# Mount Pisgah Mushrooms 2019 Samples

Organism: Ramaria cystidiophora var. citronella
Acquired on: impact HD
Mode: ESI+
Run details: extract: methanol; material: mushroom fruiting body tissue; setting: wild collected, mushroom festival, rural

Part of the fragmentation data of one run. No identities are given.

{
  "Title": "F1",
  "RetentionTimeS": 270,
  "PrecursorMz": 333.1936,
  "mz": [107.0594,112.0114,113.0003,135.0666,137.0349,149.0710,195.0781,244.1938,249.0916,275.2368,315.1791,317.2490,331.1714,333.1934],
  "h": [11,10,9,24,9,13,9,10,10,19,15,19,14,999]
}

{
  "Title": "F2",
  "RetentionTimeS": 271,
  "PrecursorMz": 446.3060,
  "mz": [85.9937,114.0283,130.0253,132.0044,133.0078,142.0260,142.0626,160.0385,160.0750,168.0444,184.0772,184.1133,188.0719,230.1222],
  "h": [128,194,65,999,60,147,349,134,74,104,88,50,335,145]
}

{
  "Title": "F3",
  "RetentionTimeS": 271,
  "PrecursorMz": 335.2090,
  "mz": [95.0585,149.0839,188.9895,193.0560,221.0984,269.0919,275.1413,275.2367,276.2404,289.2527,317.2036,317.2464,333.1917,335.2084],
  "h": [21,29,14,41,16,14,17,56,14,29,19,61,239,999]
}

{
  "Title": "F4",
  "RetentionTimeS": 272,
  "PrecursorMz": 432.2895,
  "mz": [85.9939,100.0112,118.0235,119.0596,128.0095,128.0450,135.0560,142.0262,146.0215,147.0251,156.0435,174.0554,188.0721,202.0528],
  "h": [55,282,68,119,170,38,89,80,999,65,34,43,60,35]
}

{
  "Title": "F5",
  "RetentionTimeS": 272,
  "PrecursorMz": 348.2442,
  "mz": [109.0742,119.0477,120.0550,130.0413,132.0562,162.0327,274.2417,284.2234,286.1705,302.2355,303.2401,329.2491,333.2122,346.2268],
  "h": [41,79,270,94,89,63,56,233,49,999,238,115,85,127]
}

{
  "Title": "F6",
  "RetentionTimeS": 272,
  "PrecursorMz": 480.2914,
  "mz": [119.0592,120.0603,130.0404,131.0435,146.0368,176.0500,177.0536,192.0472,218.0654,222.0596,223.0603,232.0808,264.1096,285.0961],
  "h": [42,28,462,51,39,999,101,66,32,171,31,28,37,28]
}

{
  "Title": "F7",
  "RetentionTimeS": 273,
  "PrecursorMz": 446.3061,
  "mz": [85.9935,114.0284,132.0047,133.0076,138.0671,142.0263,142.0627,160.0386,160.0754,184.0767,184.1135,188.0721,230.1222,400.2989],
  "h": [137,282,999,49,47,254,361,225,95,100,51,373,163,46]
}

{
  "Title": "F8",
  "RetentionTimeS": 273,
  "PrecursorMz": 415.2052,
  "mz": [91.0252,103.0257,107.0585,119.0595,120.0629,128.0456,132.0050,133.0406,135.0559,136.0597,152.0481,174.0546,180.0458,194.0635],
  "h": [42,17,86,999,101,32,24,35,155,21,298,29,39,14]
}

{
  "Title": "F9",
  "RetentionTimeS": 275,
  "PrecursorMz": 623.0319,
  "mz": [157.0639,277.2033,295.2143,325.1875,331.9449,393.9642,413.9716,415.9675,455.9806,475.9875,477.9850,540.0035,558.0160,623.0317],
  "h": [107,607,377,226,99,150,113,117,128,181,283,841,265,999]
}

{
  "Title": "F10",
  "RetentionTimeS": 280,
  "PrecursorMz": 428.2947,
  "mz": [85.9936,96.0520,104.0064,114.0279,132.0045,133.0079,142.0628,143.0657,146.0215,160.0751,188.0723,189.0735,382.2878,396.2664],
  "h": [121,56,31,32,999,62,613,34,46,152,401,30,36,37]
}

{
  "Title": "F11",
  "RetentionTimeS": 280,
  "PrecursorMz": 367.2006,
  "mz": [123.0168,156.9974,167.0101,179.0853,199.0385,200.0422,273.1688,291.1804,315.2474,347.2224,365.2214,367.2000],
  "h": [86,5,88,5,331,15,22,6,7,12,56,999]
}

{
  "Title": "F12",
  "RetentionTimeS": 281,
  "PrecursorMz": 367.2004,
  "mz": [123.0158,124.0189,167.0103,198.0307,199.0390,200.0421,224.0366,225.0433,273.1705,347.2237,348.2254,349.1924,365.2175,367.1998],
  "h": [101,9,88,6,362,15,6,7,20,51,14,7,30,999]
}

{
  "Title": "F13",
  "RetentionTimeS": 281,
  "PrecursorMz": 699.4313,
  "mz": [123.0167,167.0105,185.0214,199.0391,221.0227,355.2000,356.2035,365.2189,367.2005,368.2037,369.2055],
  "h": [36,17,11,124,18,274,56,10,999,219,26]
}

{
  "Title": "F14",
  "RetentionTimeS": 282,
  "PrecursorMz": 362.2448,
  "mz": [67.9921,83.0186,84.9980,99.0148,101.0314,103.0110,112.9969,127.0137,140.0112,145.0266,178.0289,224.0397,235.1535,347.2253],
  "h": [43,73,213,108,245,273,292,156,73,999,73,138,65,230]
}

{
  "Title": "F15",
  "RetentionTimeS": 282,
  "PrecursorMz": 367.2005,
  "mz": [167.0102,168.0153,169.0250,199.0389,200.0425,347.2229,365.2200,367.2001],
  "h": [93,12,14,999,51,18,51,687]
}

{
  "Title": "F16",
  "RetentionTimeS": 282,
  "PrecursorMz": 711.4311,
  "mz": [199.0391,200.0427,364.2057,365.2206,367.2005,368.2040,369.2049],
  "h": [228,19,10,12,999,213,27]
}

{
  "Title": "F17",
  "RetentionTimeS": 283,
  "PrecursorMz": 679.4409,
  "mz": [196.0306,199.0390,280.1127,331.1790,332.1826,333.1932,334.1964,335.2093,336.2117,337.0932,337.2227,367.2007,368.2044,369.2049],
  "h": [25,232,30,29,27,391,77,316,79,43,30,999,214,33]
}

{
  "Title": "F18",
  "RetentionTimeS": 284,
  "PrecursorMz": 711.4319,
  "mz": [167.0101,199.0392,200.0426,364.2086,365.2206,367.2006,368.2037,369.2060],
  "h": [13,275,21,10,10,999,209,30]
}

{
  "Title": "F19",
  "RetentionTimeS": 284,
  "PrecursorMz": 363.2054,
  "mz": [84.9985,95.0565,99.0155,112.9970,114.0012,136.9984,145.0263,165.0798,182.9760,185.1143,199.0393,203.1243,331.1757,363.2057],
  "h": [412,127,101,628,78,73,103,135,79,74,999,86,94,364]
}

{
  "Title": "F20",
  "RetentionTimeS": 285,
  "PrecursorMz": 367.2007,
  "mz": [95.0566,124.0513,139.0968,165.0821,167.0086,171.0067,199.0388,275.1199,311.1410,313.1566,319.2624,365.2205,365.2647,367.2005],
  "h": [41,34,57,172,91,41,999,32,73,51,134,145,37,654]
}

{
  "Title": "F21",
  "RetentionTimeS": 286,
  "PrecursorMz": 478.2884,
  "mz": [81.0395,95.0568,109.0741,123.0921,130.0405,133.0768,147.0938,176.0499,177.0546,222.0592,306.2676,337.2633,338.2664,339.2711],
  "h": [62,85,37,47,224,38,41,544,49,103,47,999,251,41]
}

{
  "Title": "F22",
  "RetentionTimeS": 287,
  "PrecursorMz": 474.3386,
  "mz": [85.9933,96.0525,132.0046,133.0074,142.0628,143.0659,160.0749,184.0775,184.1136,188.0722,189.0754,198.0938,230.1220,428.3319],
  "h": [98,45,999,48,571,56,154,41,49,669,66,40,139,45]
}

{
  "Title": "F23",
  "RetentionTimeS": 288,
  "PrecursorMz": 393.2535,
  "mz": [195.0616,201.0771,305.1669,328.2281,330.2344,333.1974,335.1779,359.2155,374.2555,378.2341,387.1458,391.2523,391.2856,393.2540],
  "h": [27,23,29,24,35,26,48,40,25,24,28,25,28,999]
}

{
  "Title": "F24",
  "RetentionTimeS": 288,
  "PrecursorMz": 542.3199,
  "mz": [81.0405,86.0664,109.0751,128.0460,146.9586,184.0520,186.0543,287.1434,337.2650,338.2676,359.2456,483.2438,484.2479,542.3195],
  "h": [50,132,83,46,999,68,48,52,543,95,108,576,125,208]
}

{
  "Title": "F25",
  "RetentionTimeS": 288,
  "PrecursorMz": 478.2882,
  "mz": [81.0397,95.0572,130.0402,132.0043,154.9883,173.0003,176.0499,222.0591,263.2225,306.2678,307.2720,337.2638,338.2673,339.2692],
  "h": [33,54,109,49,44,32,245,39,49,186,52,999,257,32]
}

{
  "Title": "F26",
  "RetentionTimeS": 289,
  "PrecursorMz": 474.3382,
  "mz": [81.0388,85.9936,95.0570,121.0751,132.0044,142.0624,154.9880,160.0742,188.0714,230.1227,263.2231,306.2671,337.2638,338.2681],
  "h": [48,64,61,42,629,210,57,48,228,73,41,188,999,78]
}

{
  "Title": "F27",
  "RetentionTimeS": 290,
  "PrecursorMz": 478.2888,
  "mz": [130.0401,131.0444,132.0042,142.0619,173.0006,176.0500,177.0548,218.0643,222.0586,264.1104,306.1951,306.2694,337.2635,338.2688],
  "h": [390,46,112,46,44,999,91,55,227,73,44,148,670,192]
}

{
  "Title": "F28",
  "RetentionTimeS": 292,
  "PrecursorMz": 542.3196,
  "mz": [86.0661,104.0791,127.0135,146.9574,188.0499,196.0319,199.0406,205.9999,337.2665,338.2674,483.2448,484.2480,485.2473,542.3191],
  "h": [65,309,47,245,69,45,49,56,195,63,999,338,45,194]
}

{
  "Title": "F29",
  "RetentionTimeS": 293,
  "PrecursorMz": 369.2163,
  "mz": [95.0579,112.0125,112.9958,139.0122,156.0427,167.0101,171.0048,199.0392,200.0430,201.0416,309.1923,337.1890,351.2050,369.2162],
  "h": [16,24,31,16,18,218,29,999,62,17,54,75,16,701]
}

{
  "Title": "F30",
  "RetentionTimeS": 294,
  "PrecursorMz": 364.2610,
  "mz": [71.0171,84.9989,94.9845,99.0160,112.9958,127.0138,131.0455,145.0263,156.9948,182.9760,200.9881,219.0009,225.1676,237.0136],
  "h": [92,77,50,999,194,570,768,379,48,82,167,139,93,46]
}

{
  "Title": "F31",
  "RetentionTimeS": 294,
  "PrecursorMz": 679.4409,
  "mz": [199.0386,205.1036,331.1771,333.1936,334.1973,335.2086,336.2130,337.2265,347.2098,348.2132,353.1843,365.2216,369.2175,370.2191],
  "h": [259,42,109,752,161,490,80,119,178,34,39,57,999,194]
}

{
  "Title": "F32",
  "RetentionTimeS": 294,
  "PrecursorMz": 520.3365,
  "mz": [86.0661,104.0795,124.9749,145.0537,146.0371,175.0668,184.0535,185.0567,188.0508,203.0628,231.0607,337.2644,502.3247,520.3371],
  "h": [50,217,69,46,61,56,999,107,84,81,43,92,56,185]
}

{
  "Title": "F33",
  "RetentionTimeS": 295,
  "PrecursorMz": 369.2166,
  "mz": [95.0561,123.0159,140.0112,167.0107,180.0465,181.0476,199.0392,200.0423,309.1955,321.2174,337.1880,366.2191,367.2225,369.2157],
  "h": [36,58,82,268,72,30,917,27,28,46,54,64,101,999]
}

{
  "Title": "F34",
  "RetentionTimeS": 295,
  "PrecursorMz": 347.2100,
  "mz": [84.9974,95.0598,99.0144,101.0296,103.0106,112.9958,127.0112,145.0261,159.9844,175.0635,218.9983,237.1784,261.0858,347.2091],
  "h": [56,38,73,44,186,113,67,398,44,58,35,36,35,999]
}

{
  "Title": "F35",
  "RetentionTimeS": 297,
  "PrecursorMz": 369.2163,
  "mz": [101.0314,123.0160,123.9580,127.0134,141.9698,156.9943,167.0102,183.0060,199.0390,200.0415,275.1836,308.2083,350.2234,369.2160],
  "h": [11,117,9,10,10,11,103,9,302,19,22,8,11,999]
}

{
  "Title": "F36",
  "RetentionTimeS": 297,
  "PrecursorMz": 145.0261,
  "mz": [67.9933,72.9930,75.0130,83.0192,83.9902,84.9976,87.9857,100.0241,101.0279,103.0111,104.0158,128.0245,129.0215,145.0262],
  "h": [461,40,43,43,106,455,550,198,32,999,107,151,53,27]
}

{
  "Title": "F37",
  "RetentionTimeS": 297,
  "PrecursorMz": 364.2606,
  "mz": [67.9933,83.0185,84.9979,99.0156,101.0316,103.0110,112.9965,123.9578,127.0142,141.9706,145.0262,146.0298,156.9952,159.0431],
  "h": [24,72,71,45,260,315,117,20,132,20,999,54,27,36]
}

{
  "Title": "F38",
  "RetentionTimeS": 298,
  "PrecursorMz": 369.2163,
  "mz": [123.0161,167.0101,169.0267,199.0388,200.0427,201.0424,268.2138,275.1859,369.2164],
  "h": [72,115,13,830,43,11,10,16,999]
}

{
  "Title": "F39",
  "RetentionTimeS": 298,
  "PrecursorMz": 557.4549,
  "mz": [81.0394,95.0566,105.0421,119.0602,135.0923,161.1107,175.1276,279.2189,291.2192,317.2366,375.3176,401.3363,539.4453,557.4534],
  "h": [75,102,74,101,71,81,84,79,73,97,91,74,76,999]
}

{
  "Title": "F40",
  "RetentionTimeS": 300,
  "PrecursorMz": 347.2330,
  "mz": [75.0128,84.9984,93.0408,95.0568,111.0172,112.9966,115.0120,145.0264,149.0369,219.1577,237.1694,238.1728,265.1659,279.1820],
  "h": [75,545,60,89,109,999,90,272,66,94,453,57,96,64]
}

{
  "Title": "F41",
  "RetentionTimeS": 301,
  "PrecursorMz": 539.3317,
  "mz": [311.0877,313.2433,357.0987,395.3181,423.3178,437.3326,451.3508,465.3651,503.4231,521.4325,522.4354,523.2801,536.2814,537.3137],
  "h": [62,52,77,76,52,55,55,51,101,999,319,82,55,95]
}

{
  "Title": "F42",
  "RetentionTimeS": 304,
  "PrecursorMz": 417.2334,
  "mz": [81.0391,95.0568,98.9557,109.0735,119.0597,123.0905,128.0453,133.0766,138.0309,154.9878,161.1122,170.0592,245.2094,263.2225],
  "h": [201,320,548,196,91,83,155,91,92,999,130,119,108,218]
}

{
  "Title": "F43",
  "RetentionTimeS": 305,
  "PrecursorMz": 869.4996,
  "mz": [98.9559,154.9882,173.0010,245.2114,246.2167,263.2227,264.2271,337.2642,338.2670,369.2159,395.2322,417.2322,457.2271,495.2534],
  "h": [70,420,134,183,40,515,143,999,218,46,64,92,191,38]
}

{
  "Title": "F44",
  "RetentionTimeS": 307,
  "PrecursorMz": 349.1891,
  "mz": [75.0126,84.9994,97.0721,112.9986,115.0138,131.0606,142.0260,144.9943,178.0344,201.1683,289.1674,317.1613,347.2095,349.1886],
  "h": [44,34,47,62,34,33,84,33,35,38,74,82,36,999]
}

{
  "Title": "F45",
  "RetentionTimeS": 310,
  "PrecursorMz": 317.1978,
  "mz": [83.0550,95.0544,105.0395,107.0567,123.0893,125.0327,130.9633,176.1396,236.0401,237.0551,302.1561,302.1963,315.1863,317.1976],
  "h": [57,105,44,69,52,44,207,42,70,44,44,66,153,999]
}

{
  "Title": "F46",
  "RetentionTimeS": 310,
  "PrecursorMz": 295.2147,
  "mz": [79.0231,81.0029,91.0249,93.0407,95.0205,95.0562,98.9790,105.0420,133.0769,147.0932,151.0892,165.1056,265.1662,277.2023],
  "h": [300,382,374,423,471,342,906,313,431,298,999,366,790,344]
}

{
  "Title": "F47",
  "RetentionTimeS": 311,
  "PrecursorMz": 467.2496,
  "mz": [130.0407,146.0370,176.0497,236.0419,237.0512,276.1826,322.1922,326.0833,377.2143,395.2249,449.2376,450.2419,465.2913,467.2506],
  "h": [279,208,283,673,283,87,88,122,269,127,999,299,179,508]
}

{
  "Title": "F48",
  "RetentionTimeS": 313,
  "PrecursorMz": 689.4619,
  "mz": [199.0389,317.1976,318.2016,321.2290,337.1904,338.1928,349.2246,376.2029,383.1952,390.2164,393.2481,395.2331,396.2357,397.2134],
  "h": [273,407,90,42,129,43,57,50,62,57,41,999,221,163]
}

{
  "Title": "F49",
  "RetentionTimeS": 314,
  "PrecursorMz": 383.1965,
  "mz": [95.0576,164.0486,185.0224,199.0390,246.1728,247.1756,274.1669,275.1683,304.2147,322.2272,364.2403,365.2438,381.2435,383.1955],
  "h": [57,39,486,458,110,60,303,76,107,73,165,67,39,999]
}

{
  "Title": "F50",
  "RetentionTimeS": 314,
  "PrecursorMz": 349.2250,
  "mz": [81.0399,93.0392,140.0096,148.0157,164.0107,168.0113,178.0293,190.0662,194.0264,206.0262,218.0624,244.0826,314.1637,349.2242],
  "h": [56,71,108,59,67,135,152,65,65,174,63,55,206,999]
}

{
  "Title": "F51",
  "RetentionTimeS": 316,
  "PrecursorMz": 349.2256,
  "mz": [81.0389,87.0128,95.0559,105.0434,115.0126,119.0583,147.0562,237.1480,252.1736,289.1651,306.2316,307.2359,347.2137,349.2261],
  "h": [128,144,105,89,482,95,85,201,260,112,172,84,115,999]
}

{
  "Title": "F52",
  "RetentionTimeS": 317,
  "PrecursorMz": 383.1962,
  "mz": [122.0342,185.0223,264.1834,289.1958,306.1948,306.2310,332.2109,348.2071,349.2099,350.2213,363.2258,364.2419,368.2352,383.1962],
  "h": [326,279,250,235,300,324,479,648,761,867,231,260,311,999]
}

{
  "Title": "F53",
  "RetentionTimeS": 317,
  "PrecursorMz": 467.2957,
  "mz": [95.0579,119.0582,130.0405,140.0441,147.0585,176.0496,222.0580,322.2257,323.1388,357.2699,389.2745,406.2519,465.2369,465.2934],
  "h": [307,201,858,215,187,999,227,430,253,225,267,844,417,843]
}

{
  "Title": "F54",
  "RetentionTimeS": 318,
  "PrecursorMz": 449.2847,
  "mz": [132.0046,138.0312,142.0612,152.0486,188.0704,230.1218,234.2058,252.0688,278.1985,292.2136,306.1941,323.1429,392.2333,447.2806],
  "h": [500,165,111,113,231,95,96,225,125,86,288,84,120,999]
}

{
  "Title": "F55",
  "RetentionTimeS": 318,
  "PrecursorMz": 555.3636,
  "mz": [109.0003,227.1846,289.1652,290.1682,297.1632,305.1315,306.1358,307.1760,323.1430,324.1461,341.1537,359.1668,552.3141,553.3133],
  "h": [32,40,999,195,30,72,19,102,154,30,66,21,47,25]
}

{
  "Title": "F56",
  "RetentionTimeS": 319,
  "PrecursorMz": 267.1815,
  "mz": [67.0212,71.0546,79.0216,81.0017,81.0397,83.0557,85.0705,93.0388,95.0565,105.0428,108.9997,109.0738,223.1531,265.1648],
  "h": [127,112,121,189,244,86,262,91,999,124,194,377,99,86]
}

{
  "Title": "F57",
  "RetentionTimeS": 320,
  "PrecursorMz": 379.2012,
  "mz": [96.0150,99.0152,140.0101,162.0330,164.0481,180.0454,209.0241,213.0553,276.2165,302.1989,304.2166,320.2109,377.2212,379.2009],
  "h": [130,124,248,162,193,313,999,151,244,272,214,372,131,549]
}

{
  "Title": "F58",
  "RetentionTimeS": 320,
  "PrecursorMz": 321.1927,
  "mz": [95.0582,107.0569,135.0929,151.0147,179.0861,179.1205,180.0868,191.1263,207.1207,305.1965,313.1532,319.1815,319.2135,321.1922],
  "h": [40,62,35,235,999,36,71,36,29,40,27,40,220,599]
}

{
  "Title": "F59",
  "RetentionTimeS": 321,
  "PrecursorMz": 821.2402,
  "mz": [309.0649,310.0669,351.2388,352.2455,383.2318,397.2511,411.2283,465.2913,493.2401,495.2523,585.1450,703.1959,704.1956,821.2387],
  "h": [661,326,433,138,148,128,175,138,146,139,132,742,396,999]
}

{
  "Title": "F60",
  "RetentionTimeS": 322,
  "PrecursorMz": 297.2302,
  "mz": [79.0225,81.0396,83.0548,93.0408,95.0565,107.0587,109.0744,121.0757,135.0925,149.1091,169.1372,183.1180,184.1219,251.2215],
  "h": [61,117,107,147,252,102,136,128,104,75,254,999,103,130]
}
